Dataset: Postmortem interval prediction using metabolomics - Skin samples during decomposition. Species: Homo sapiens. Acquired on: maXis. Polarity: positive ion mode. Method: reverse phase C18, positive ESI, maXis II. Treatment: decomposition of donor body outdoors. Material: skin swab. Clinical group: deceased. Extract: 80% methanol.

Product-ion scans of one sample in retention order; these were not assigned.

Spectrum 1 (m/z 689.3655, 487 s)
strong (>30%): 689.3672
medium (5-30%): 117.0918 168.9944 175.1341 187.0993 225.0817 273.1880 389.2559 423.1966 479.2518 561.3146 619.3966 687.3709 687.4339

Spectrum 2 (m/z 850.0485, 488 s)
strong (>30%): 808.0008
medium (5-30%): 179.1246 199.1370 215.1832 245.9345 298.2390 401.3335 441.3690 547.3111 675.9545 807.9330 809.0064 814.6277 848.5465

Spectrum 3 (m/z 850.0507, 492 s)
strong (>30%): 807.9880 850.0547
medium (5-30%): 227.9273 239.0842 319.9402 543.9518 565.9659 675.9349 675.9852 807.7458 807.8714 808.9933 809.0325 819.5532

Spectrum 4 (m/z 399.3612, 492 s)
strong (>30%): 125.1430 159.0962 163.1482 171.1263 175.1097 199.0711 199.1374 214.1787 215.1385 261.2608 311.2804 337.2594 341.2310 397.3321

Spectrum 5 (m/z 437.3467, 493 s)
strong (>30%): 98.9883 109.1020 177.1624 180.1038 211.0981 221.1845 229.1592 242.2112 312.2262 417.3507 420.3641 421.4079 435.2704 435.3541

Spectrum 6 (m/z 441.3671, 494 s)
strong (>30%): 199.1632 205.1965 423.3324 423.3745 439.3600
medium (5-30%): 134.0886 137.1281 181.0507 203.1768 204.1550 215.1809 219.2062 287.1649 323.3307

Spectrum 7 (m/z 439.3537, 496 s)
strong (>30%): 439.3513
medium (5-30%): 170.9255 233.1550 315.2278 437.3343
weak (<5%): 159.1076 175.1407 175.1598 177.1632 248.1367 301.2380 407.2510 419.3811 420.4052

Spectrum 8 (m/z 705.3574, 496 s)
strong (>30%): 175.1322 189.1544 193.0755 361.1483 365.1171 421.3358 447.1899 649.2858 649.3332 702.5226 703.3889 703.4667 703.4955 703.5502

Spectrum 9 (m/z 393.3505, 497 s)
strong (>30%): 83.0879 393.3447
medium (5-30%): 80.0594 135.1198 145.1032 185.1266 195.1357 197.1239 201.1618 248.2389 253.1986 281.2102 309.2585 310.2549

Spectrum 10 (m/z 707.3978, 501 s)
strong (>30%): 117.0908 175.1326 233.1739 707.3942
medium (5-30%): 101.0986 157.1235 176.1316 291.2141 292.2177 337.1045 349.2674 425.3242 651.3369 705.3997

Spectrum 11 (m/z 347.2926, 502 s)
strong (>30%): 347.2877
medium (5-30%): 151.1106 162.1328 165.0797 165.1757 171.1118 331.3506 345.2314

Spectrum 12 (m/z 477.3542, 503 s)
strong (>30%): 477.3482
medium (5-30%): 183.1993 213.1257 219.0054 219.1456 279.2415 338.1071 376.2033 398.3016 437.3131 437.3871 439.3630 456.3587 458.3266

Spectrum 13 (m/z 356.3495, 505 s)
strong (>30%): 109.0990 149.1361 175.1280 183.1025 212.1957 225.1902 233.2235 245.2076 268.2583 338.2846 338.3466 339.2275 354.3503

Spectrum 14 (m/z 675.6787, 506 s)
strong (>30%): 183.0277 211.0028 211.0230 229.0388 283.0084 301.0182 338.3134 338.3413 339.3007 339.3289 339.3510 357.0894 365.1393 673.4693

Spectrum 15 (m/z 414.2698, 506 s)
strong (>30%): 159.1145 395.3645 412.3655 414.2670
medium (5-30%): 161.1290 173.1313 175.1428 177.1250 187.1478 199.1513 241.1867 255.2035 261.2642 396.3750

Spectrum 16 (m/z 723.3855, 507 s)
strong (>30%): 723.3928
medium (5-30%): 499.1511 555.1986 611.2623 667.3312 668.3309
weak (<5%): 391.1357 409.1465 421.2264 437.2187 465.2122 499.1149 521.2757 611.2128

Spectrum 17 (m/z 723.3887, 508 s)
strong (>30%): 723.3871
medium (5-30%): 117.0923 262.1417 419.1848 465.2178 555.2067 611.2638 667.3408 668.3314 721.4052 721.4748
weak (<5%): 164.0807 282.1208 337.1772

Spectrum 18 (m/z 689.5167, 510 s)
strong (>30%): 689.5153
medium (5-30%): 115.0681 176.9927 179.0376 225.0448 265.1050 291.2206 296.9989 298.0330 323.2630 365.1867 447.2856 613.3563 687.3279

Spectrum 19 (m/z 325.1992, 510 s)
strong (>30%): 325.1972
medium (5-30%): 125.0660 183.1174 215.1805 323.1211
weak (<5%): 157.1836

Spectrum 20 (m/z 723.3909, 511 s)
strong (>30%): 723.3879
medium (5-30%): 121.0832 121.1116 165.0888 234.1319 275.1565 281.2521 425.3396 437.1891 490.4226 555.1103 593.2707 611.2856 667.3229

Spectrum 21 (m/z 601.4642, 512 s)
strong (>30%): 601.4557
medium (5-30%): 425.2595 599.3813 599.4632
weak (<5%): 97.1018 283.2693 294.1936 297.2258 319.0685 331.1974 361.1777 565.4026 581.4513 598.5094

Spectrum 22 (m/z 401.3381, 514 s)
strong (>30%): 399.3062 401.3330
medium (5-30%): 89.0603 109.0969 151.0948 163.0451 206.1936 240.2294 275.2716 276.2951 291.2436 329.2851 383.3446 399.2815

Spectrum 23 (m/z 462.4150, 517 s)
strong (>30%): 151.1034 403.3706 404.3854
medium (5-30%): 109.1058 153.0511 177.1210 195.1243 209.2254 283.1648 404.3177 447.4081 448.3993 459.3700 460.3357

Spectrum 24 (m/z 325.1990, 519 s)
strong (>30%): 325.1975
medium (5-30%): 187.1501 263.2488 305.2028 323.1818
weak (<5%): 157.1030 225.2207 256.2511 282.2301 323.1512 323.3414

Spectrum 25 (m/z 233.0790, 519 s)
strong (>30%): 233.0817
medium (5-30%): 116.0736 208.8925

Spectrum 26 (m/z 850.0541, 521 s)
strong (>30%): 808.0037
medium (5-30%): 159.1226 175.9972 203.1007 203.1568 305.2350 445.3141 672.1229 675.9876 807.8262 809.0039 847.4709 847.6231 850.0475

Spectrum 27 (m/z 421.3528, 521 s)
strong (>30%): 217.1576
medium (5-30%): 123.1053 127.1380 147.1220 159.1173 173.1303 175.1457 180.9906 184.1228 189.1457 218.1616 265.1943 325.2478 403.3349

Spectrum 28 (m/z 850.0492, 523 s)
strong (>30%): 807.9973
medium (5-30%): 189.1575 226.9267 256.1328 258.1662 320.9288 385.2935 415.2763 417.9622 523.9855 563.9608 675.9716 808.9987 846.5815

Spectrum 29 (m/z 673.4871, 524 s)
strong (>30%): 673.4859
medium (5-30%): 87.0277 175.1343 205.1949 238.1854 317.1700 337.0826 415.1585 425.3832 443.3353 465.2923 527.3506 671.4619 671.5003

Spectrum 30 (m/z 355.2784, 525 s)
strong (>30%): 98.0966 139.1042 170.0950 172.0229 177.0399 185.1053 185.1237 215.1343 216.1735 258.2338 263.0970 280.2537 339.2160 353.2831
